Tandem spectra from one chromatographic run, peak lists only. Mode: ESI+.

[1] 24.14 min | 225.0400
141.156 4
179.114 8
183.138 12
189.126 5
207.107 49
208.056 5
208.990 100
209.793 3
211.018 4

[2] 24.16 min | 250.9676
95.085 1
98.984 1
107.086 1
119.085 1
119.977 1
122.159 1
123.080 1
153.069 2
167.108 1
191.140 1
215.177 1
225.039 1
233.036 1
233.150 1
233.190 1
240.947 2
241.988 1
250.968 100

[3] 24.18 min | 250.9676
111.066 4
117.121 9
123.057 17
125.036 3
135.157 7
141.127 4
147.094 6
149.181 4
151.172 5
167.138 9
175.037 27
191.055 5
193.220 7
195.158 8
205.117 11
215.162 21
223.084 9
233.129 100

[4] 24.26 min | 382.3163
103.075 100
109.101 5
126.093 4
205.155 4
240.966 4
265.219 3
286.309 4
291.353 4
364.220 5
374.311 3

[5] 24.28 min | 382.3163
103.013 100
175.084 44
319.291 4
337.203 29
346.299 4
364.270 31
365.317 11

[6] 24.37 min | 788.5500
133.086 13
177.112 3
184.073 100
603.533 37

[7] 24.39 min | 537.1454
147.066 8
149.045 89
150.044 18
167.055 17
221.084 14
222.085 12
223.063 14
281.051 76
282.052 83
299.062 90
300.062 100
342.019 14
344.977 21
345.977 32
359.029 10
360.028 18
415.036 18
416.037 63

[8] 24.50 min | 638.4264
100.112 18
184.074 7
337.025 5
338.027 4
393.086 9
394.089 8
470.122 3
525.179 12
526.182 39
581.240 14
582.244 100

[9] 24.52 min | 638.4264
453.421 5
526.291 4
557.566 6
575.491 11
580.712 5
581.342 9
582.294 100
583.304 12
593.394 52
620.461 19
621.386 5

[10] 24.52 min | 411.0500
217.018 100
327.079 5
369.127 3

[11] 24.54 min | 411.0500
216.924 100
393.148 9

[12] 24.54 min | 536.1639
147.066 5
149.045 55
167.055 12
221.084 12
223.063 9
225.043 4
239.095 6
281.051 82
299.062 100
326.965 7
341.018 10
344.976 25
359.028 16
415.036 43

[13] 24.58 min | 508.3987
289.074 3
307.155 38
445.270 100
463.262 38
490.273 9
491.336 3

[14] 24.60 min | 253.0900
123.056 4
137.131 6
149.011 3
151.104 5
161.176 5
163.116 4
169.028 7
179.142 3
193.027 8
194.982 35
196.033 3
197.158 10
207.208 9
210.950 65
217.192 18
225.192 5
235.105 100

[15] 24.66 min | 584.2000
223.052 4
357.170 4
371.085 42
372.092 26
373.061 100
520.243 3
521.214 31
538.867 8
539.566 4
566.597 4
567.577 3

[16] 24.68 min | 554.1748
371.273 9
373.161 7
449.194 9
455.445 8
467.301 7
472.187 10
473.224 20
491.364 73
494.565 19
495.853 9
496.501 8
507.533 6
509.268 100
510.344 20
518.426 11
535.483 16
536.435 69
537.455 64

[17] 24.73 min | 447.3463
99.096 19
141.079 59
149.011 7
289.060 100
289.914 3
294.368 4
307.222 35
343.092 6
384.106 7
389.345 5
402.154 14
404.391 3
429.291 23
430.155 6
431.098 80

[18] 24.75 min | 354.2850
103.036 100
175.042 72
266.918 14
295.170 5
309.257 6
313.174 6
336.336 11
337.184 36

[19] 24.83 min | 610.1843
149.045 17
221.084 26
239.095 12
266.999 5
281.051 16
285.010 27
299.062 19
344.976 4
355.070 100
400.984 10
415.036 8
418.996 6

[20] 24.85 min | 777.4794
96.123 3
135.080 18
149.096 10
163.148 10
184.073 16
189.127 5
191.143 100
268.728 3
323.202 4
351.276 3
363.376 4
379.280 3
476.672 4
497.928 3
579.344 3
587.463 4

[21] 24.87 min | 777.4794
321.214 5
377.288 8
528.305 4
584.383 7
592.540 13
602.328 5
620.474 4
640.395 12
653.532 3
658.449 4
678.561 4
696.401 100
698.584 7
714.457 6
719.379 4
759.643 13
760.625 6

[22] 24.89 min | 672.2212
237.078 30
281.020 55
296.997 68
299.059 25
355.069 48
371.062 23
573.507 26
574.646 24
577.115 55
591.538 16
595.110 63
609.228 48
610.918 15
626.907 17
627.516 15
637.043 50
654.404 100
655.558 39

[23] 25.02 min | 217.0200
99.064 8
111.064 9
115.054 7
119.059 3
147.127 8
149.158 4
155.122 53
157.109 50
158.983 8
161.091 16
169.075 3
171.167 8
173.074 59
175.082 14
175.967 100
189.171 14
199.104 67
200.026 12

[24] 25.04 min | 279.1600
148.946 16
166.931 9
205.004 100
223.121 5
243.262 9
261.151 45
262.047 3

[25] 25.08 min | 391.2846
71.098 12
113.039 34
148.949 100
166.968 20
261.050 21
279.086 96
346.239 3
373.318 9

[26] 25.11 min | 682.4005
165.031 4
297.125 4
353.188 41
525.217 11
581.280 62
637.341 100

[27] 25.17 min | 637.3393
165.031 16
241.062 8
297.125 13
353.188 100
393.087 4
525.155 6
525.222 24
581.201 8
581.284 89
637.342 83

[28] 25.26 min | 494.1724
293.214 3
307.086 7
345.118 4
364.365 3
406.367 3
421.239 4
431.255 24
434.350 5
445.162 11
448.414 10
449.353 100
450.223 4
458.421 6
475.517 16
476.368 45
477.264 13
478.051 6

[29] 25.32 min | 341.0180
324.987 38
341.018 100

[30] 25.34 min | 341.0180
137.087 5
171.116 4
187.048 8
201.024 6
209.114 5
229.057 5
257.054 5
267.318 7
281.175 19
285.015 20
295.238 10
299.276 11
305.265 7
322.326 12
323.278 24
324.954 100
325.971 31
338.162 4

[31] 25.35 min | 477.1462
135.055 3
271.136 3
326.909 4
341.684 5
369.333 5
370.126 18
371.078 3
389.135 4
403.244 4
414.326 4
417.181 8
418.513 3
419.355 8
421.159 3
432.370 5
458.485 9
459.353 47
460.252 100

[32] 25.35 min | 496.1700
104.107 63
122.880 5
146.980 4
166.899 4
184.073 100
212.089 5
240.755 4
324.975 7
355.319 5
357.118 4
369.699 4
416.132 4
426.873 5
444.887 4
445.112 5
478.331 13

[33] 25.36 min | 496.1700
104.120 4
184.024 24
355.345 6
415.279 5
425.257 12
433.350 14
435.252 6
436.143 7
447.101 9
450.225 4
451.339 33
477.390 6
478.335 100
479.259 18

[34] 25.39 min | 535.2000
195.086 9
207.161 7
341.036 46
377.328 7
419.385 14
423.221 8
447.374 12
475.372 25
477.316 9
486.949 10
490.431 11
494.206 30
495.129 13
503.375 9
516.509 30
517.345 100
518.213 29
527.074 9

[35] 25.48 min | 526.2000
448.116 10
449.083 100
463.347 4
481.329 10
507.353 7
508.308 13
509.445 4

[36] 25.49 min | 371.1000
116.968 15
195.036 100
268.950 8
285.010 7
310.997 10
329.008 11
353.044 4
355.070 8

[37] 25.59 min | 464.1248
97.065 52
99.044 50
100.112 100
111.117 34
113.060 48
119.087 41
123.080 54
123.116 32
155.988 31
171.139 74
240.196 41
292.300 71
343.008 52
356.721 30
361.025 41
399.036 30
412.844 33
431.265 35

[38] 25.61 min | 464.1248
123.063 6
141.051 3
307.207 3
310.236 4
324.017 3
334.251 10
390.420 3
401.220 7
403.262 4
404.331 7
408.073 9
419.255 57
420.177 3
429.392 5
445.401 17
446.452 64
447.156 100
448.036 4

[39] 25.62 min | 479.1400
195.108 9
213.008 15
327.012 12
339.206 10
351.381 9
391.419 12
405.265 9
416.406 9
418.443 9
419.250 30
421.348 43
423.299 41
434.366 24
436.435 11
443.406 17
460.657 23
461.459 100
462.336 21

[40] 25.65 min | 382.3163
103.072 100
175.067 51
294.229 4
319.231 3
322.278 6
336.159 3
337.294 25
341.221 9
346.231 3
364.344 26
365.349 16

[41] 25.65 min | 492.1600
100.112 12
107.109 4
141.127 11
161.036 22
179.020 5
179.047 9
196.187 6
251.142 5
259.013 15
293.986 5
320.331 100
335.043 28
338.342 46
391.108 44
418.307 7
447.168 49
449.099 5
474.334 16

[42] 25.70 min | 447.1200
149.045 42
150.043 4
151.041 14
167.055 7
169.052 5
223.063 3
225.043 8
227.041 4
326.985 9
341.016 11
342.017 10
343.016 70
345.000 3
359.029 14
360.030 14
361.026 100

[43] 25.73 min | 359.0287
177.132 13
237.147 9
247.243 17
271.075 25
284.294 10
285.145 10
287.338 15
295.231 9
296.199 22
299.173 22
301.333 23
313.224 25
314.242 70
317.213 22
331.346 16
341.138 100
342.096 51
343.059 11

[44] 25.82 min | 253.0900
123.121 4
125.140 3
151.160 5
169.077 15
171.054 4
174.977 4
177.081 4
179.124 3
189.199 4
192.996 20
195.105 36
197.095 9
207.255 6
211.026 91
212.175 4
217.241 19
235.178 100
236.228 3

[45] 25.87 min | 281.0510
109.112 5
111.149 7
123.128 11
149.128 5
151.180 8
175.203 10
193.030 6
207.133 15
221.172 28
222.000 8
223.057 5
225.265 6
235.212 18
239.082 9
245.200 28
253.109 7
263.293 100
264.284 14

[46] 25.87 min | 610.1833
149.045 16
167.055 3
221.084 29
239.095 15
266.999 6
281.051 16
285.010 30
299.062 19
344.976 5
355.070 100
400.985 12
415.037 9
418.995 7

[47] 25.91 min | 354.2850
103.069 100
175.044 69
266.987 27
309.246 5
336.291 11
337.224 36

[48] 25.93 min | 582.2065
297.145 4
355.046 5
371.046 100
429.070 7
439.507 4
447.086 5
505.097 5
519.194 34
525.248 4
526.311 14
537.235 15
564.412 8
565.450 5

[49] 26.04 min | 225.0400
99.033 4
105.065 3
111.081 4
137.123 7
141.042 4
149.106 5
151.145 9
161.206 4
165.076 7
179.138 13
182.984 34
189.127 26
197.184 4
207.121 89
208.950 100

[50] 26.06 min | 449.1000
97.005 7
117.010 100
147.020 34
149.036 8
159.020 5
161.036 4
165.031 17
179.046 12
197.057 23
213.006 6
229.002 3
243.018 34
294.315 68
295.318 21
361.094 4
393.127 4
405.287 3

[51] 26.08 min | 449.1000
141.089 3
146.929 11
164.975 3
197.072 5
242.923 100
294.347 12
375.285 3
386.195 3
389.206 5
391.161 4
393.182 16
404.320 7
417.174 23
430.289 5
431.229 21
433.118 16

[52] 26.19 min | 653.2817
99.026 4
329.097 19
353.001 3
385.159 3
409.063 16
485.094 5
541.157 61
597.219 100
653.282 36

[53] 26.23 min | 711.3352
369.215 13
447.243 3
652.379 6
653.407 100
693.434 11

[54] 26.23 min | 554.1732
100.112 4
199.133 91
311.294 100

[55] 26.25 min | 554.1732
199.045 34
311.254 100
417.199 5
431.173 7
447.099 9
473.417 10
482.871 5
491.341 40
492.112 6
494.056 11
496.170 5
507.572 8
509.283 65
519.453 6
522.303 7
535.672 21
536.557 29
537.336 28

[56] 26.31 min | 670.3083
170.117 11
181.026 37
184.074 12
204.062 7
241.230 6
283.109 13
284.113 10
313.121 32
314.125 19
369.182 66
370.186 95
443.050 6
511.021 7
557.205 17
558.210 71
613.268 12
614.272 100
653.383 7

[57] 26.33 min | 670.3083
370.156 4
505.061 7
558.322 4
565.047 3
607.252 4
612.694 4
613.370 8
614.277 97
625.527 4
652.464 13
653.305 100

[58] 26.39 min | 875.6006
565.425 6
604.580 7
615.472 11
690.619 100
691.413 7
718.456 17
745.502 14
757.555 14
761.547 6
777.528 7
787.431 11
788.479 20
789.638 9
815.667 7
817.555 45
839.643 21
857.597 39
858.595 10

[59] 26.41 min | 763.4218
111.092 22
151.075 4
184.073 100
185.077 17
191.143 6
192.143 4
277.015 3
336.312 4
551.185 4
578.530 4
605.530 5
638.661 3

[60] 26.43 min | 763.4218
184.068 8
577.570 7
578.549 100
622.528 3
644.274 3
653.438 3
699.757 5
700.538 25
717.517 4
718.483 28
745.538 20

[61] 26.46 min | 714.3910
181.026 6
184.073 4
219.175 3
283.109 5
313.120 14
369.183 59
557.206 35
613.269 100
669.331 80

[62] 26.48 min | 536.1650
104.107 3
147.065 4
149.045 60
167.055 12
221.084 13
223.063 10
225.043 4
239.094 6
281.051 82
299.062 100
326.965 7
341.018 9
344.976 23
359.028 17
415.036 46

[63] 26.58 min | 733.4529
183.947 100
184.932 21
476.260 4
545.416 6
548.495 7
577.489 3
603.595 3
635.641 6
645.326 5
670.474 6
673.441 6
697.737 6
698.518 5
715.393 18
716.507 13

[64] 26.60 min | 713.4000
369.206 5
370.256 13
371.216 7
615.589 6
653.516 6
654.523 23
655.382 100
668.425 3
695.528 9

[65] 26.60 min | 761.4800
135.080 3
151.075 17
184.073 100
185.077 13
191.143 43
207.138 14

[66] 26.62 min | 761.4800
184.023 11
207.040 8
282.090 3
410.171 10
508.326 3
548.131 11
576.619 8
642.288 5
660.431 13
697.433 3
698.402 69
716.388 100
743.544 5

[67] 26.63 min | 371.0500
116.968 19
181.026 3
195.036 100
268.950 8
310.997 9
329.007 8
353.044 3

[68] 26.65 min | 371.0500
128.945 10
147.053 15
195.069 19
241.070 13
259.129 40
283.072 3
294.939 14
311.143 10
325.254 4
326.149 6
328.954 88
329.911 5
352.245 4
353.126 30
354.172 3
355.019 100

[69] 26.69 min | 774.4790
184.152 10
390.426 11
589.611 53
633.525 19
644.628 9
653.472 14
656.554 7
657.570 7
676.573 9
711.374 7
714.409 6
716.226 26
729.399 13
731.229 7
739.414 8
742.616 7
756.534 100
757.770 7

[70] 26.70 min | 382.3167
103.075 100
115.142 3
174.992 3
257.178 3
261.242 3
293.319 4

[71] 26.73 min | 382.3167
103.083 100
175.159 58
324.374 4
337.262 22
346.330 3
347.229 4
364.286 26
365.276 14

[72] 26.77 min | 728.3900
370.110 25
543.396 22
578.006 9
587.500 9
598.505 16
630.573 25
647.334 9
652.359 14
653.421 8
654.532 32
655.352 100
665.482 13
668.663 14
669.714 79
670.502 83
683.502 14
710.453 38
711.367 20

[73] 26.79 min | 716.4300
184.071 4
378.356 4
410.188 7
415.507 5
531.463 5
548.425 4
575.558 11
600.440 4
604.294 4
609.245 4
618.629 7
653.408 9
656.368 5
657.424 4
660.520 5
671.350 100
698.357 17
699.431 10

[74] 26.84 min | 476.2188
221.136 7
295.126 3
346.190 4
354.961 5
369.148 29
371.000 54
395.291 5
413.150 8
416.270 7
418.206 4
420.474 4
431.180 16
443.053 6
458.373 31
459.164 100

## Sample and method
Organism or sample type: Mus musculus
Acquired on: LTQ Orbitrap Velos
Preparation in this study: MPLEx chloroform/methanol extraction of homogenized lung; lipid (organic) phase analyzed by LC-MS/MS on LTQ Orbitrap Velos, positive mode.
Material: lung
Time: 7 days
Method: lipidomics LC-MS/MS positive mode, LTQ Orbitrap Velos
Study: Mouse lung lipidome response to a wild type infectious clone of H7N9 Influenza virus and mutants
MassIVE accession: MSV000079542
